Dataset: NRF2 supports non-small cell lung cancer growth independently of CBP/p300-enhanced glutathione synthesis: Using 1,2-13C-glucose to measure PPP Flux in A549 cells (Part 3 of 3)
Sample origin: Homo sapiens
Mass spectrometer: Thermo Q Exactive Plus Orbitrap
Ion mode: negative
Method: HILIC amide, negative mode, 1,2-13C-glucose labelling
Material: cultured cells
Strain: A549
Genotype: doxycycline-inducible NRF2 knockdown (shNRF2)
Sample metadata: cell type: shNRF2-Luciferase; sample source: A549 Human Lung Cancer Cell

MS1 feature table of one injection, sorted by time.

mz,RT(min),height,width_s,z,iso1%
89.023,3.23,1.8e8,1,1,6
92.927,3.23,4.7e7,4,-,-
94.924,3.23,3.4e7,4,-,-
221.012,3.23,2.2e7,2,1,10
148.006,3.23,1.1e7,2,1,4
178.017,3.23,5.8e6,2,1,5
223.019,3.24,2.5e7,2,1,6
187.041,3.24,2.5e7,2,1,11
191.055,3.24,1.0e7,2,1,5
186.045,3.24,6.2e6,2,1,14
96.921,3.24,5.9e6,2,-,-
189.048,3.24,3.1e7,2,1,8
189.033,3.24,1.3e7,2,1,6
295.040,3.24,1.1e7,1,-,-
300.996,3.24,9.6e6,2,-,-
298.990,3.24,8.1e6,2,1,9
225.025,3.24,8.1e6,2,-,-
188.052,3.24,7.9e6,2,1,10
297.047,3.24,7.8e6,1,-,-
293.034,3.24,6.6e6,1,-,-
293.051,3.24,6.5e6,2,-,-
295.058,3.24,5.4e6,2,-,-
60.016,3.25,8.9e6,2,-,-
208.934,3.25,6.2e6,1,-,-
89.023,3.25,2.1e8,1,1,5
91.030,3.25,1.4e8,1,1,2
90.027,3.25,1.2e7,1,-,-
141.016,3.26,1.0e7,2,1,5
91.030,3.26,1.3e8,2,1,2
60.016,3.26,8.3e6,3,-,-
127.000,3.27,6.3e6,10,-,-
89.023,3.28,1.9e8,3,1,5
168.989,3.28,6.9e6,14,-,-
134.894,3.28,7.5e6,1,-,-
94.924,3.28,6.5e6,1,-,-
127.000,3.29,6.0e6,2,1,4
90.027,3.31,1.0e7,2,-,-
89.023,3.33,2.0e8,3,1,6
91.030,3.33,1.3e8,1,-,-
89.023,3.35,2.0e8,1,-,-
218.103,3.36,4.1e7,2,1,10
91.030,3.37,1.5e8,4,-,-
89.023,3.39,2.3e8,3,-,-
164.071,3.41,4.6e7,4,1,10
90.027,3.41,1.4e7,2,-,-
91.030,3.42,1.7e8,2,-,-
203.082,3.42,9.3e6,3,1,13
130.086,3.45,9.1e7,4,1,7
89.023,3.45,2.7e8,4,-,-
203.044,3.45,3.0e7,11,1,8
201.038,3.45,2.4e7,11,1,11
89.023,3.47,2.9e8,3,1,6
91.030,3.47,2.0e8,6,1,0
312.130,3.48,2.3e7,5,1,18
258.075,3.48,6.6e6,4,1,12
314.137,3.50,2.4e7,5,-,-
222.098,3.50,1.5e7,6,1,11
224.105,3.50,6.4e6,6,1,12
316.143,3.50,8.5e6,5,1,17
89.023,3.52,2.3e8,3,1,6
91.030,3.55,1.4e8,3,-,-
157.011,3.56,6.3e6,12,1,10
271.095,3.57,2.3e7,6,1,10
273.101,3.57,1.1e7,6,1,7
269.088,3.57,9.2e6,6,1,13
181.062,3.58,1.0e7,5,1,5
179.055,3.58,6.0e6,5,1,9
89.023,3.59,1.0e8,1,1,5
112.985,3.60,1.6e7,9,1,3
130.086,3.61,4.6e7,6,1,7
214.048,3.62,5.3e6,3,1,7
128.959,3.64,1.7e8,3,1,2
296.882,3.64,2.5e7,3,1,5
380.844,3.64,1.4e7,3,1,6
310.898,3.64,9.9e6,2,1,6
212.921,3.64,8.9e6,3,1,4
394.860,3.64,8.5e6,2,1,7
464.805,3.64,6.6e6,2,1,7
91.030,3.67,1.5e7,2,-,-
89.023,3.67,2.3e7,5,-,-
181.062,3.69,5.4e6,6,1,4
91.030,3.71,1.1e7,4,-,-
142.974,3.72,4.1e7,10,1,3
222.098,3.72,1.7e7,2,1,10
127.000,3.72,1.5e7,9,-,-
224.105,3.72,6.8e6,2,1,13
146.045,3.74,3.4e7,2,1,7
141.016,3.75,1.3e7,3,-,-
60.016,3.75,5.5e6,2,-,-
148.043,3.75,1.1e7,5,-,-
60.016,3.77,6.0e6,2,-,-
91.030,3.79,6.8e6,2,-,-
134.046,3.79,5.8e6,20,-,-
60.016,3.80,7.1e6,2,-,-
89.023,3.80,9.5e6,2,-,-
60.016,3.80,6.9e6,1,-,-
128.034,3.81,2.5e7,2,1,7
141.016,3.83,2.4e7,6,1,4
60.016,3.84,8.3e6,5,-,-
183.078,3.84,1.2e8,2,1,5
181.071,3.84,4.3e7,2,1,6
91.030,3.85,6.2e6,1,-,-
308.093,3.86,1.2e7,2,1,6
249.022,3.86,3.5e7,2,1,4
79.956,3.86,1.7e7,2,-,-
124.006,3.86,1.1e9,2,1,0
125.010,3.86,2.4e7,2,-,-
125.006,3.86,8.4e6,2,-,-
271.004,3.86,5.7e6,3,-,-
286.978,3.87,5.6e7,3,1,4
116.071,3.87,4.9e7,2,-,-
306.078,3.87,7.6e6,2,1,8
180.066,3.88,2.2e7,3,-,-
362.137,3.88,5.3e6,1,-,-
181.062,3.88,1.7e7,2,1,4
221.984,3.88,1.4e7,4,1,4
298.142,3.88,1.4e7,1,1,9
89.023,3.88,1.2e7,1,1,3
91.030,3.88,7.9e6,4,-,-
207.968,3.88,6.5e6,4,1,5
303.179,3.88,6.1e6,1,1,13
115.030,3.88,5.8e6,1,1,8
186.099,3.89,7.0e6,2,1,9
89.023,3.90,8.5e6,1,1,4
214.048,3.90,5.8e6,3,1,8
141.016,3.92,1.6e7,5,-,-
89.023,3.92,7.0e6,3,-,-
60.016,3.92,8.7e6,2,-,-
130.086,3.92,5.2e6,3,-,-
128.959,3.93,1.2e7,9,-,-
114.055,3.93,3.9e7,3,1,6
212.033,3.93,1.3e7,3,1,10
60.016,3.94,1.1e7,3,-,-
142.974,3.95,9.6e7,9,1,3
240.952,3.95,6.1e6,8,-,-
534.884,3.97,5.3e6,7,1,15
450.922,3.97,2.3e7,7,-,-
452.920,3.97,6.7e6,7,-,-
338.929,3.99,1.8e7,8,1,8
156.990,3.99,3.1e8,9,1,5
352.945,3.99,4.1e7,8,1,9
141.016,3.99,1.7e7,2,-,-
436.907,3.99,1.3e7,7,-,-
548.899,3.99,9.6e6,7,1,15
144.972,3.99,6.5e6,9,-,-
254.968,4.00,1.8e7,8,-,-
60.016,4.02,1.1e7,3,-,-
60.016,4.03,1.1e7,2,-,-
60.016,4.05,1.1e7,1,-,-
116.071,4.05,5.4e6,6,-,-
89.023,4.10,5.4e6,2,-,-
134.046,4.10,5.5e6,5,1,12
135.029,4.12,6.8e7,3,1,0
248.973,4.12,2.5e7,6,1,2
60.016,4.14,1.2e7,1,1,1
60.016,4.16,1.1e7,2,-,-
60.016,4.17,1.1e7,1,-,-
156.990,4.18,2.2e8,3,1,5
352.945,4.18,1.9e7,3,1,10
254.968,4.18,9.1e6,3,1,6
338.929,4.18,6.9e6,3,1,9
142.974,4.18,4.8e7,3,1,3
450.922,4.18,9.7e6,2,1,12
60.016,4.19,1.1e7,2,-,-
205.989,4.21,7.7e6,1,1,3
108.011,4.21,3.7e7,2,1,2
239.014,4.21,6.0e6,2,-,-
60.016,4.22,1.0e7,2,-,-
320.997,4.22,7.1e6,2,1,9
175.999,4.22,5.5e6,2,-,-
403.000,4.22,6.8e6,2,1,11
190.015,4.23,3.4e7,2,1,5
354.022,4.23,1.2e7,2,1,8
436.025,4.23,9.1e6,2,1,13
272.019,4.23,7.8e6,2,1,6
112.984,4.23,6.7e6,7,-,-
518.028,4.23,5.6e6,2,1,13
485.004,4.23,5.2e6,2,1,12
127.000,4.24,1.2e8,27,1,3
209.004,4.24,1.8e7,20,-,-
60.016,4.24,7.7e6,1,-,-
291.008,4.25,4.6e7,21,1,9
358.995,4.25,5.6e6,10,1,12
140.962,4.25,5.6e6,3,1,6
373.011,4.25,5.0e7,20,1,11
455.014,4.25,3.5e7,19,1,13
156.027,4.25,5.7e6,3,-,-
416.053,4.26,2.0e7,3,1,14
334.050,4.26,2.0e7,2,1,11
170.043,4.26,6.6e7,2,1,6
88.039,4.26,3.8e7,3,1,4
498.056,4.26,1.6e7,2,1,15
130.050,4.26,1.0e7,4,1,8
252.047,4.26,1.0e7,3,1,10
580.059,4.26,9.9e6,3,1,16
662.063,4.26,6.1e6,2,-,-
537.017,4.27,2.3e7,18,1,15
212.054,4.27,1.0e7,4,1,10
212.065,4.29,1.4e7,2,1,10
141.010,4.29,6.8e6,4,-,-
619.020,4.29,1.4e7,18,-,-
701.024,4.29,6.7e6,17,1,21
715.039,4.32,2.5e7,19,-,-
306.027,4.32,2.4e7,26,-,-
141.070,4.32,6.3e6,5,-,-
797.043,4.32,5.9e6,18,-,-
387.026,4.32,2.6e8,26,1,11
469.029,4.32,1.7e8,20,1,14
551.033,4.32,1.0e8,19,1,16
633.036,4.32,5.5e7,19,1,18
141.010,4.32,7.1e6,5,-,-
61.227,4.32,5.4e6,6,-,-
60.016,4.32,7.4e6,1,-,-
124.001,4.33,5.3e6,8,-,-
471.034,4.34,5.5e6,20,-,-
307.028,4.34,5.2e6,26,-,-
60.016,4.35,9.1e6,2,-,-
200.053,4.36,2.3e7,4,1,8
118.050,4.36,8.8e6,4,-,-
141.011,4.37,6.6e6,6,-,-
140.961,4.37,5.9e6,5,-,-
61.227,4.38,5.1e6,5,-,-
170.043,4.39,1.7e7,2,1,7
416.053,4.39,8.0e6,2,1,10
334.050,4.39,6.6e6,2,1,15
498.056,4.39,5.5e6,2,1,13
156.027,4.40,1.6e7,3,1,8
402.037,4.40,8.6e6,3,1,19
484.040,4.40,7.1e6,2,1,16
320.034,4.41,7.4e6,3,1,12
60.016,4.43,7.4e6,1,-,-
305.023,4.43,2.6e8,27,-,-
223.020,4.43,1.3e8,27,-,-
141.070,4.43,6.4e6,6,-,-
60.016,4.44,7.5e6,1,-,-
141.010,4.44,6.9e6,10,-,-
224.023,4.45,9.1e6,27,-,-
60.016,4.46,9.2e6,1,-,-
216.099,4.47,1.6e7,2,1,11
298.102,4.47,1.1e7,2,1,10
140.961,4.47,6.1e6,3,-,-
174.040,4.48,8.8e6,2,1,13
227.065,4.49,1.1e7,3,-,-
145.061,4.49,7.7e6,3,-,-
141.016,4.50,8.6e8,28,1,5
60.016,4.50,1.0e7,5,-,-
131.045,4.52,7.0e6,1,-,-
186.038,4.53,2.0e7,3,1,11
104.034,4.53,1.0e7,3,1,7
131.045,4.53,2.3e7,2,-,-
141.011,4.53,6.6e6,10,-,-
213.049,4.54,2.8e7,3,1,6
377.056,4.54,7.3e6,3,1,13
295.052,4.54,7.5e6,2,-,-
459.059,4.54,6.3e6,3,1,20
141.071,4.54,5.9e6,4,-,-
131.045,4.55,2.2e7,3,1,5
596.050,4.57,1.1e7,3,1,24
432.044,4.57,3.9e7,2,1,18
306.077,4.57,8.5e7,2,1,14
328.059,4.57,7.0e7,2,1,17
410.062,4.57,5.9e7,2,1,19
350.041,4.57,3.6e7,2,1,14
514.047,4.57,2.2e7,3,1,20
396.046,4.57,6.9e6,2,1,14
146.045,4.58,7.5e7,2,1,9
250.031,4.58,3.1e7,2,1,12
168.027,4.58,2.9e7,2,1,9
332.034,4.58,1.9e7,2,1,14
414.037,4.58,1.4e7,2,1,17
228.049,4.58,1.2e7,2,1,12
128.034,4.58,6.3e6,1,1,9
496.041,4.58,9.6e6,3,1,19
578.044,4.59,7.5e6,2,1,19
140.961,4.60,5.7e6,3,-,-
140.962,4.62,6.0e6,3,-,-
179.055,4.62,1.2e8,3,1,6
239.077,4.62,8.6e7,3,1,9
633.036,4.62,3.7e7,4,1,18
225.061,4.62,7.8e6,3,1,10
715.039,4.63,1.7e7,4,1,23
60.016,4.63,8.3e6,1,-,-
141.010,4.63,6.7e6,8,-,-
132.029,4.64,8.9e6,3,1,14
619.020,4.64,7.3e6,4,1,20
141.022,4.64,6.7e6,28,-,-
236.015,4.64,5.5e6,2,1,11
141.011,4.65,6.4e6,8,-,-
248.973,4.65,6.1e6,3,-,-
141.070,4.65,6.1e6,4,-,-
96.968,4.66,8.4e7,1,-,-
446.964,4.66,2.3e7,2,1,7
528.967,4.66,1.2e7,2,1,10
364.961,4.67,3.4e7,2,1,7
60.016,4.67,1.0e7,1,-,-
282.958,4.67,5.8e7,3,1,5
506.902,4.67,9.7e6,2,1,10
342.896,4.67,2.0e7,3,1,4
424.899,4.67,1.4e7,3,1,5
484.837,4.67,9.7e6,2,-,-
200.954,4.67,8.8e6,3,-,-
268.942,4.67,7.1e6,3,1,8
402.917,4.67,6.5e6,3,-,-
260.976,4.68,3.8e7,3,1,5
462.855,4.68,1.0e7,3,1,4
260.892,4.68,1.3e7,3,-,-
522.792,4.68,7.7e6,2,-,-
380.935,4.68,5.9e6,3,1,7
178.972,4.69,1.1e8,3,1,2
78.958,4.69,8.1e7,1,-,-
500.811,4.69,1.3e7,2,-,-
440.873,4.69,9.4e6,3,-,-
298.932,4.69,2.0e7,3,1,3
478.828,4.69,1.5e7,3,-,-
320.914,4.69,1.3e7,3,-,-
164.956,4.69,1.2e7,3,-,-
380.852,4.69,1.0e7,3,-,-
620.770,4.69,5.7e6,2,-,-
358.870,4.70,1.6e7,3,-,-
456.847,4.70,1.5e7,3,-,-
238.910,4.70,1.1e7,3,-,-
598.788,4.70,6.7e6,2,-,-
96.968,4.70,3.5e8,2,-,-
576.806,4.70,8.2e6,2,-,-
336.888,4.71,2.4e7,3,-,-
78.958,4.71,9.5e7,2,-,-
216.928,4.71,6.1e7,3,-,-
198.917,4.71,2.2e7,3,-,-
434.865,4.71,1.2e7,2,-,-
554.823,4.71,5.2e6,2,-,-
314.906,4.72,3.0e7,2,-,-
412.883,4.72,7.7e6,2,-,-
96.968,4.72,3.8e8,2,-,-
78.958,4.72,1.0e8,2,-,-
60.016,4.73,1.1e7,2,-,-
194.946,4.73,1.5e8,3,1,0
176.935,4.73,1.1e8,3,1,0
168.990,4.73,2.0e7,3,1,6
170.997,4.73,1.0e7,3,-,-
292.924,4.73,9.6e6,3,-,-
78.958,4.74,8.2e7,1,-,-
60.016,4.74,1.4e7,3,-,-
96.968,4.75,3.0e8,2,-,-
78.958,4.75,7.2e7,3,-,-
88.039,4.76,6.6e6,4,-,-
609.085,4.77,2.1e7,3,-,-
610.088,4.77,1.7e7,2,-,-
611.092,4.77,1.7e7,3,1,58
608.082,4.77,1.5e7,2,-,-
607.078,4.77,7.6e6,3,-,-
96.968,4.79,1.5e8,2,-,-
174.946,4.79,8.7e6,6,-,-
112.936,4.81,1.0e7,2,-,-
196.894,4.81,9.1e6,6,-,-
60.016,4.82,1.1e7,2,-,-
401.061,4.83,3.2e7,2,1,15
303.084,4.84,1.3e8,2,1,14
285.073,4.84,4.6e7,2,1,14
60.016,4.84,1.3e7,4,-,-
461.073,4.85,1.1e7,2,1,14
459.066,4.85,1.0e7,3,1,23
156.981,4.85,6.3e6,3,-,-
154.974,4.85,6.2e6,5,1,6
78.958,4.86,3.1e7,1,-,-
471.066,4.86,9.3e6,1,1,20
473.072,4.86,8.5e6,1,1,15
184.985,4.87,7.6e6,3,1,6
186.992,4.87,5.5e6,3,-,-
96.959,4.87,2.2e7,1,-,-
134.017,4.87,6.1e6,2,-,-
78.958,4.88,3.1e7,2,-,-
166.974,4.88,1.8e7,3,1,5
168.981,4.88,1.3e7,3,1,2
401.051,4.88,7.5e6,2,1,14
264.943,4.88,2.1e7,2,1,6
266.949,4.88,1.6e7,2,1,2
568.058,4.88,8.8e6,3,1,59
567.055,4.88,5.3e6,3,-,-
96.959,4.89,1.7e8,1,1,0
176.926,4.89,9.0e6,3,-,-
570.065,4.89,5.5e6,3,1,52
96.959,4.90,1.9e8,2,1,0
194.927,4.90,4.6e7,2,1,0
210.028,4.91,1.8e7,2,1,5
261.029,4.91,9.5e6,3,1,5
358.997,4.91,7.5e6,2,1,7
60.016,4.91,1.1e7,1,1,2
96.968,4.92,3.8e7,3,-,-
168.042,4.93,6.3e6,3,1,5
78.958,4.94,2.0e7,2,-,-
354.062,4.94,8.8e6,2,1,15
96.968,4.95,3.1e7,1,-,-
60.016,4.95,1.3e7,6,-,-
154.027,4.95,9.8e6,3,1,3
248.973,4.96,1.9e7,208,-,-
135.020,4.96,1.4e7,12,-,-
189.051,4.97,6.2e6,2,1,12
60.016,4.99,1.1e7,2,1,1
531.093,5.01,9.2e6,2,1,1
363.020,5.01,5.9e6,2,-,-
